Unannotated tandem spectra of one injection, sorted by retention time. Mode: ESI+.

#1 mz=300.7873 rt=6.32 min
212.964 3
227.140 5
240.015 3
241.049 27
242.053 32
243.035 28
244.970 3
253.118 3
254.976 3
256.047 3
256.959 7
257.977 4
259.036 4
263.172 3
265.090 4
271.051 83
272.001 100
273.000 39
281.018 4
282.041 5
283.065 13
284.950 4

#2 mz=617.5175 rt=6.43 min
334.047 22
336.034 9
336.983 22
491.070 11
518.252 23
547.040 29
548.007 24
549.020 14
554.187 9
575.001 100
576.031 31
577.076 13
582.080 19
586.120 9
590.033 11
597.991 22
598.278 16
599.035 23
600.105 25
600.931 19
601.225 10
602.944 13

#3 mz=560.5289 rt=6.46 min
157.124 5
159.130 5
163.144 10
171.097 10
173.133 5
183.096 7
185.140 16
199.135 68
209.121 8
217.156 15
227.132 28
245.107 100
263.114 48
281.083 67
398.298 28
399.313 7
441.250 14
541.056 6
542.226 6
543.121 5
544.036 5
555.261 6

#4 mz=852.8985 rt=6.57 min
380.329 2
398.297 24
399.325 7
400.264 1
560.300 2
561.374 2
686.522 1
706.404 100
707.388 45
708.393 9
806.832 1
814.123 1
815.172 1
832.426 1
833.031 3
850.483 2

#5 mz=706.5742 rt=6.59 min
282.952 3
366.294 4
384.227 3
398.328 38
399.383 9
560.321 100
561.325 39
562.326 5
645.980 6
648.092 21
658.846 4
665.074 4
669.918 3
670.244 4
672.106 8
678.230 5
678.984 3
687.214 9
688.066 9
689.053 10
690.010 3
704.320 4

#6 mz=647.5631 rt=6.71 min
500.343 7
501.257 4
528.296 3
557.304 20
558.187 5
575.284 3
576.289 3
583.349 3
585.321 13
586.227 4
601.330 12
602.329 5
603.266 100
604.315 28
605.260 5
611.338 8
612.178 4
619.369 11
620.343 6
628.119 3
629.283 65
630.255 15

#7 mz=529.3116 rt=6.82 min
303.074 6
355.056 13
367.216 7
385.122 6
415.164 5
441.215 100
442.181 22
443.270 19
457.235 6
458.162 8
484.010 6
493.150 5
494.286 13
495.814 6
499.111 5
510.219 26
511.204 14
512.034 12
512.294 15
513.215 8
514.061 7
515.545 6

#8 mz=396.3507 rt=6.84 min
142.058 32
143.046 21
145.093 31
147.084 28
150.112 31
152.094 43
157.078 74
159.085 41
164.094 52
165.041 22
166.155 100
171.045 52
197.067 17
253.158 36
327.237 47
366.248 22
367.056 43
368.276 19
380.259 26
381.216 20
382.277 42
383.313 21

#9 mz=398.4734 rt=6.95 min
117.127 38
126.132 29
141.022 16
156.022 16
157.058 72
158.988 16
171.165 18
180.984 29
182.998 17
197.111 24
205.084 22
214.866 26
235.147 29
253.137 100
326.179 24
327.221 20
328.215 18
355.273 22
380.263 57
383.221 44
384.241 35
394.304 22

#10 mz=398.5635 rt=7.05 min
119.110 3
133.115 3
145.032 4
147.149 4
150.155 4
157.088 6
159.083 5
161.122 4
171.119 4
229.154 3
253.095 11
271.088 4
310.040 3
327.216 8
368.139 100
369.210 20
370.165 3
380.215 3
382.182 7
383.282 9
384.262 3
396.292 4

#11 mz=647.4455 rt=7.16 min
500.303 7
527.299 6
557.309 18
558.381 7
585.287 11
586.324 7
601.317 22
602.415 7
603.243 100
604.274 36
605.157 8
610.213 7
611.197 20
616.993 6
619.246 22
619.390 7
620.312 7
623.712 6
628.081 22
629.267 83
630.237 20
630.432 7

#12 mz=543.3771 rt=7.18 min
285.102 7
395.189 3
423.226 2
441.230 100
442.222 17
443.140 4
451.023 3
457.095 3
484.088 3
493.195 2
498.087 4
507.178 3
508.070 7
509.108 3
510.014 3
510.223 3
511.074 3
512.118 2
524.197 5
525.116 24
526.110 16
527.118 8

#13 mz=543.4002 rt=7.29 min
426.064 9
441.213 77
442.108 17
445.203 9
484.082 10
492.281 13
495.338 18
496.371 100
497.321 15
498.071 10
499.077 16
502.042 15
507.126 9
507.995 13
509.150 11
510.126 13
511.219 10
524.222 30
525.140 39
526.036 28
526.413 13
527.111 39

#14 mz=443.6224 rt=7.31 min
149.049 3
164.086 52
165.087 5
202.141 4
233.165 7
234.151 3
261.164 100
262.138 18
285.149 3
305.152 9
319.168 2
406.214 3
407.209 3
409.162 5
420.208 3
422.146 17
424.294 3
425.208 6
426.141 5
427.254 5
428.341 11
429.250 2

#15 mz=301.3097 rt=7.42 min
132.147 1
195.022 1
225.084 1
240.904 3
241.100 4
241.991 11
243.017 28
243.966 4
245.056 9
246.085 1
253.897 1
257.994 9
263.059 1
265.102 1
272.013 100
273.031 38
274.064 10
281.250 1
283.206 1
284.084 1
285.982 2
287.180 1

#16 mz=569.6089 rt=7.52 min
353.174 19
354.156 3
509.268 100
510.272 34
511.237 4

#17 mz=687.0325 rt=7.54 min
355.058 100
508.058 25
540.101 31
559.161 34
568.551 25
622.011 28
623.075 28
625.163 37
627.059 33
640.076 30
642.066 40
656.023 26
664.321 24
666.900 35
667.266 84
668.069 62
668.899 39
669.280 32
669.466 33
669.789 25
683.936 26
685.223 25

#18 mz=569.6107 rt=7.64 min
353.229 12
354.124 4
441.190 2
509.267 100
510.229 25
511.306 5
535.057 1
549.961 1
551.131 1
555.942 1

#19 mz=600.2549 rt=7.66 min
270.933 14
313.021 18
351.117 8
352.089 56
367.074 9
368.064 100
369.049 22
399.176 8
434.095 8
436.086 73
437.048 15
532.054 16
533.068 8
541.097 11
551.087 8
555.098 10
556.043 9
557.003 15
581.093 33
582.143 31
583.054 18
584.041 30

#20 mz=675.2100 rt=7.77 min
443.271 4
528.343 5
529.325 4
585.362 30
586.308 9
587.300 5
603.336 13
604.315 5
613.300 14
614.337 5
629.336 14
630.325 6
631.306 100
632.311 27
633.243 7
639.352 7
640.309 4
647.326 13
655.247 4
656.136 6
657.314 70
658.324 24

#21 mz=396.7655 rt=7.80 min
209.878 16
215.015 14
221.040 15
226.069 14
231.023 13
243.112 14
247.018 17
251.017 18
264.985 15
289.199 13
305.113 22
334.963 14
350.194 17
351.140 16
355.111 17
365.034 100
368.125 18
377.132 35
378.133 30
379.028 26
380.066 15
385.021 14

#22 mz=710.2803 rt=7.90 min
364.164 1
366.181 27
367.155 6
398.910 1
626.934 4
627.950 3
649.860 1
663.898 1
665.978 3
666.966 3
667.975 40
668.931 26
669.954 9
673.207 1
690.044 6
690.986 2
691.382 1
691.951 100
692.917 44
693.914 13

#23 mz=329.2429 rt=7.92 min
170.025 5
189.164 1
201.161 1
251.123 2
268.163 1
283.037 1
287.009 75
288.000 12
293.091 1
295.161 4
301.044 2
302.047 1
310.206 43
311.005 100
312.004 17
312.962 1

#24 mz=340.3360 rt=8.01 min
112.054 10
130.083 23
155.099 16
199.160 25
211.101 100
212.096 11
251.173 30
253.121 23
277.119 15
279.075 26
281.143 10
292.137 11
294.145 9
295.129 16
304.101 15
305.128 36
306.212 9
310.103 19
311.087 26
312.179 18
322.140 41
323.127 33

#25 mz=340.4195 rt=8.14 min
141.988 21
155.006 20
199.090 25
211.148 100
249.181 19
251.099 50
252.199 18
253.149 25
278.997 28
281.052 57
282.084 28
292.114 92
293.123 29
295.080 38
304.095 27
305.093 56
310.149 75
311.095 54
312.143 18
322.110 97
323.099 46
324.089 23

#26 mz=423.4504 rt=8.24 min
195.022 13
223.009 19
251.155 10
277.052 9
279.147 20
295.081 100
351.079 91
354.136 9
361.185 14
369.143 62
370.187 9
377.253 12
393.097 17
395.242 9
396.303 10
403.161 20
403.398 21
404.235 36
405.264 65
406.170 17
407.201 15
414.017 18

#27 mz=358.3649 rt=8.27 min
153.172 8
155.134 7
169.996 14
171.114 11
174.013 8
186.162 30
209.076 6
225.134 6
286.139 6
292.151 20
296.280 7
298.152 6
312.183 10
313.122 9
314.155 12
315.129 13
316.152 7
322.119 9
330.124 23
339.207 12
340.140 100
341.100 18

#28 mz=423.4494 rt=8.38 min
171.126 14
195.130 13
213.119 12
225.206 9
281.069 8
305.177 9
311.129 9
325.162 9
343.281 9
351.120 11
363.228 45
379.262 15
381.183 9
387.178 29
389.192 10
392.994 11
395.131 14
404.265 26
405.256 100
406.102 12
406.315 14
407.205 18

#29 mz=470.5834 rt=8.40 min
191.115 6
217.140 3
227.184 3
257.229 8
274.179 10
292.263 28
314.102 100
315.121 18
380.179 8
382.158 20
383.188 4
396.173 14
397.114 4
398.137 6
400.134 6
434.141 9
435.155 7
436.248 5
451.231 6
452.189 46
453.169 14
454.265 57

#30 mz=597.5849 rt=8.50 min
337.190 34
353.220 35
438.071 13
457.962 39
509.215 100
509.406 12
510.255 38
511.202 15
528.972 16
533.547 13
553.958 13
555.988 17
557.016 24
561.135 24
563.151 20
567.280 20
578.059 54
579.029 28
579.957 25
580.161 12
580.345 13
581.018 47

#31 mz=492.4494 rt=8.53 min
191.999 52
217.988 31
247.016 44
248.016 11
270.053 18
286.060 12
323.153 14
334.052 17
336.215 13
354.113 17
404.181 10
408.120 27
418.159 12
444.995 15
447.011 15
458.221 14
463.073 11
472.260 10
473.141 43
474.162 67
475.205 30
476.176 100

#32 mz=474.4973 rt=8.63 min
259.156 5
260.202 2
276.276 22
277.266 7
278.230 3
294.268 33
295.282 9
312.091 2
438.342 3
439.190 1
439.400 1
455.264 5
456.270 100
457.280 24
458.241 2

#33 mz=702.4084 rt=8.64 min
244.065 18
245.041 4
262.120 5
280.124 9
395.268 9
396.222 6
423.118 8
437.167 3
441.128 27
442.211 9
443.866 2
517.882 3
530.367 2
541.206 100
542.241 31
543.229 7
672.189 4
680.105 3
682.272 4
683.117 11
684.271 5
685.257 4

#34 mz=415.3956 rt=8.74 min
115.126 3
117.092 3
119.084 100
120.083 8
127.076 9
133.046 19
148.116 4
150.943 6
164.968 7
251.134 4
277.010 7
277.854 3
278.934 5
295.061 34
370.176 4
383.178 5
386.168 16
395.288 3
396.272 4
397.134 32
398.328 5
398.867 4

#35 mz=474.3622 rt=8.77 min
249.162 8
276.216 12
277.002 11
294.320 9
315.122 7
317.091 8
359.122 8
373.109 8
385.238 9
413.169 7
414.265 7
427.076 10
427.266 7
430.026 7
437.208 28
438.234 9
439.264 15
455.244 76
456.242 100
457.251 52
458.186 6
460.040 7

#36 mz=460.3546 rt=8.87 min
175.136 44
176.093 6
214.055 7
230.069 19
273.998 8
282.066 11
286.073 29
312.107 13
336.193 6
350.190 9
352.204 9
366.181 9
370.128 19
384.164 29
385.176 7
415.219 6
424.277 6
426.274 34
427.273 17
441.318 12
442.253 100
443.217 29

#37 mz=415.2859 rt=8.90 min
119.101 100
133.044 10
165.023 18
182.019 15
246.772 12
251.086 20
259.305 14
261.080 15
279.086 10
295.034 10
310.063 16
324.216 10
326.210 14
369.107 15
386.159 18
387.867 10
391.736 11
395.268 39
396.167 30
397.103 39
397.268 13
398.062 26

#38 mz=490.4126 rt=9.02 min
202.022 3
230.070 13
231.170 2
254.054 3
266.055 49
267.056 9
280.080 5
292.102 23
293.111 6
294.070 6
322.128 10
334.126 17
350.094 8
360.120 4
361.222 2
376.109 3
378.151 2
380.178 3
454.184 2
472.253 100
473.266 33
474.219 7

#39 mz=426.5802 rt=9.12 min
147.066 9
161.164 3
173.067 60
174.092 20
175.102 3
231.109 2
243.062 5
243.208 3
244.207 6
245.171 100
246.215 9
249.184 2
265.123 2
297.207 10
298.199 2
373.241 2
389.231 11
390.159 3
407.199 10
408.251 2
409.221 2
410.229 2

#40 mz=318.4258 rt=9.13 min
119.026 1
129.083 1
142.022 1
175.085 1
179.197 1
211.229 1
252.198 3
256.241 1
264.232 7
265.183 6
270.217 6
271.138 1
282.257 72
283.184 5
284.209 2
286.053 1
299.085 3
300.238 100
301.251 17

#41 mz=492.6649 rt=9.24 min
232.077 1
250.045 2
258.091 3
276.079 4
294.114 5
300.139 2
318.162 2
438.332 3
439.339 3
456.291 49
457.292 15
458.263 4
474.301 100
475.272 32
476.246 4

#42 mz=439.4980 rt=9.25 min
139.084 3
161.071 100
162.011 11
225.961 3
243.109 3
262.138 3
278.910 3
279.226 14
280.220 5
281.227 2
333.990 2
337.147 4
339.244 2
351.160 4
353.306 2
395.192 2
405.089 2
405.370 3
420.191 2
421.137 7
422.283 5
423.301 7

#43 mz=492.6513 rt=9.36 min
191.995 5
217.971 11
235.968 4
247.084 2
248.001 2
276.080 2
294.133 2
300.141 2
332.142 2
342.225 5
360.141 10
367.332 6
393.257 2
438.262 4
456.296 37
457.337 11
458.226 3
461.220 2
473.287 5
474.271 100
475.276 28
476.197 12

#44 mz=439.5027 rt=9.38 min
161.091 100
194.191 9
237.169 9
243.123 11
249.127 8
275.099 10
277.143 9
279.224 12
283.183 8
303.080 12
304.026 12
333.249 10
353.118 7
369.231 9
380.087 8
393.179 14
403.151 11
404.293 11
420.247 17
421.211 79
422.191 34
423.234 32

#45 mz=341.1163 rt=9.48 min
155.127 100
156.117 10
186.232 96
187.184 6
262.220 1
269.154 1
280.049 6
298.126 2
299.119 3
323.995 1

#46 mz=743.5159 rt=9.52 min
365.112 9
395.136 10
509.147 8
513.142 9
535.190 8
539.216 38
540.198 12
541.178 11
551.214 14
553.171 9
565.155 10
567.163 16
569.242 62
570.208 20
620.208 10
683.335 12
684.309 13
695.279 10
713.322 100
714.266 46
715.333 10
725.306 14

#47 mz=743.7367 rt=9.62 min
365.081 9
395.054 9
483.172 12
509.169 10
511.067 10
513.148 14
525.222 11
537.185 9
539.196 37
540.167 15
541.253 8
551.110 10
567.210 11
569.157 69
570.190 17
620.141 8
683.316 11
684.318 7
713.377 100
714.305 45
715.294 10
725.275 17

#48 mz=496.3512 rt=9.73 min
191.979 15
203.962 2
217.966 4
236.146 9
237.118 2
243.987 3
259.987 3
272.038 2
302.077 2
304.021 2
312.028 2
326.074 3
344.080 2
352.084 2
354.109 3
370.097 4
371.091 2
476.265 21
477.290 9
478.319 100
479.307 28
480.333 6

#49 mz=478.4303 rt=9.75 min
263.209 3
284.140 2
285.193 2
337.255 82
338.243 18
360.168 2
362.203 2
416.250 2
417.129 5
422.273 14
423.319 5
424.292 2
431.331 2
440.253 37
441.261 14
442.196 4
443.219 2
458.275 40
459.290 22
460.209 100
461.195 30
462.232 1

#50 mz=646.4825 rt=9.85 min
301.086 7
328.095 7
381.211 6
383.323 13
397.154 7
527.346 13
554.378 21
584.145 6
596.196 7
599.109 11
600.173 11
601.187 9
611.176 14
613.066 7
615.227 6
617.108 6
619.272 9
627.277 57
628.181 72
629.205 100
630.282 7
644.280 15

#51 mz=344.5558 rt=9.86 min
186.173 7
187.167 8
212.272 4
218.928 3
240.167 8
244.958 9
255.153 4
264.303 3
270.281 9
278.991 5
282.287 35
283.229 10
284.229 6
299.209 7
300.240 100
301.234 22
308.246 15
325.245 3
326.258 45
327.135 9
327.333 7
328.178 3

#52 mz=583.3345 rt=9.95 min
377.107 2
478.213 1
505.168 2
507.124 2
508.091 2
523.014 10
524.028 3
525.977 2
531.933 4
533.018 2
541.034 100
542.035 31
543.029 8
547.002 3
550.018 4
551.083 4
552.021 2
555.063 2
564.283 3
565.045 49
565.998 19
566.958 4

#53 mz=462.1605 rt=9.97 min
175.114 9
261.149 37
262.198 89
305.145 40
332.267 9
342.154 36
343.101 11
360.196 51
361.174 16
384.186 10
402.149 14
408.263 10
414.096 14
416.102 11
425.297 10
426.184 22
427.199 16
442.267 17
443.288 24
444.200 100
445.207 50
446.167 7

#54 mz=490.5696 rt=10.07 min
230.051 3
248.067 1
256.035 5
257.046 1
274.101 2
292.050 4
293.053 1
298.126 3
299.168 1
316.200 4
317.190 1
436.283 15
437.273 8
454.296 87
455.238 25
456.290 5
472.288 100
473.283 30
474.271 5

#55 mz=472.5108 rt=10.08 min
217.999 2
230.042 9
231.047 2
236.043 5
248.067 5
298.090 3
299.113 2
316.134 8
317.159 2
324.143 2
325.167 1
342.121 4
343.127 1
360.083 1
376.176 2
436.243 30
437.252 10
438.246 4
453.361 2
454.268 100
455.265 32
456.233 9

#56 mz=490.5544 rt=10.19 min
230.102 2
247.997 1
256.057 4
256.897 1
268.084 1
274.001 2
275.154 2
292.083 3
298.110 4
316.035 3
344.272 1
361.121 3
436.246 22
437.243 5
438.177 1
454.280 79
455.258 35
456.274 4
472.253 100
473.272 24
473.736 2
474.269 6

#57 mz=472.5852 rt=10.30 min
216.177 1
274.047 3
291.089 1
316.113 11
317.080 2
318.048 1
342.026 2
343.247 1
358.140 1
436.213 2
453.283 2
454.269 100
455.251 41
456.248 6

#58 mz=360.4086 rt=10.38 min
130.062 1
156.084 2
163.170 2
170.087 4
175.136 17
176.108 3
177.182 9
178.171 2
186.091 3
187.172 2
203.188 1
205.216 3
213.102 1
250.097 1
276.120 2
288.115 2
290.172 1
314.182 2
332.192 35
333.181 7
342.163 100
343.146 20

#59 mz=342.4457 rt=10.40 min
156.068 7
170.049 10
173.157 9
187.125 7
213.156 25
224.154 7
227.168 10
232.171 7
234.052 7
239.140 7
246.121 13
255.117 7
269.142 8
272.086 7
274.071 10
281.125 11
283.060 15
286.106 16
288.110 100
289.102 18
300.074 73
301.125 14

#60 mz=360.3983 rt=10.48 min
130.103 3
147.163 2
156.092 3
163.165 2
170.080 4
175.175 15
177.166 9
186.044 5
187.023 2
203.203 3
205.195 4
231.178 2
250.123 2
288.143 2
290.176 2
314.146 2
318.236 2
324.142 2
332.185 37
333.223 8
342.163 100
343.144 18

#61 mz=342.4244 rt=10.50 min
130.042 8
156.066 13
159.123 8
173.115 13
187.095 9
213.120 23
227.158 8
246.092 10
253.049 10
255.166 14
272.140 8
274.065 11
281.122 9
283.074 21
286.112 30
288.104 100
289.112 16
300.074 78
301.077 15
312.170 8
324.129 9
325.168 8

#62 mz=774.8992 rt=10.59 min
386.110 8
413.089 7
414.080 17
415.101 13
416.129 43
609.121 17
610.104 18
611.066 6
687.240 8
713.253 23
714.242 9
717.225 9
724.163 6
725.256 13
742.264 73
743.224 100
744.269 37
745.258 32
746.319 10
754.280 7
755.319 12
758.208 8

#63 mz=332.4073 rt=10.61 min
137.149 13
138.148 4
170.049 8
176.105 11
177.176 17
202.090 4
214.113 4
216.144 7
230.117 30
231.096 16
240.257 54
242.084 18
244.121 6
256.114 12
257.138 4
287.201 5
288.124 4
294.261 4
295.153 6
312.210 100
313.221 57
314.190 9

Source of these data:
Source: Fungi
Instrument: amaZon X
Preparation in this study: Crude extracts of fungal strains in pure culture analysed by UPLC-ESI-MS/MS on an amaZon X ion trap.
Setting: root endosphere isolate
Material: crude extract of pure fungal culture
Method: UPLC-ESI-MS/MS, amaZon X
Project: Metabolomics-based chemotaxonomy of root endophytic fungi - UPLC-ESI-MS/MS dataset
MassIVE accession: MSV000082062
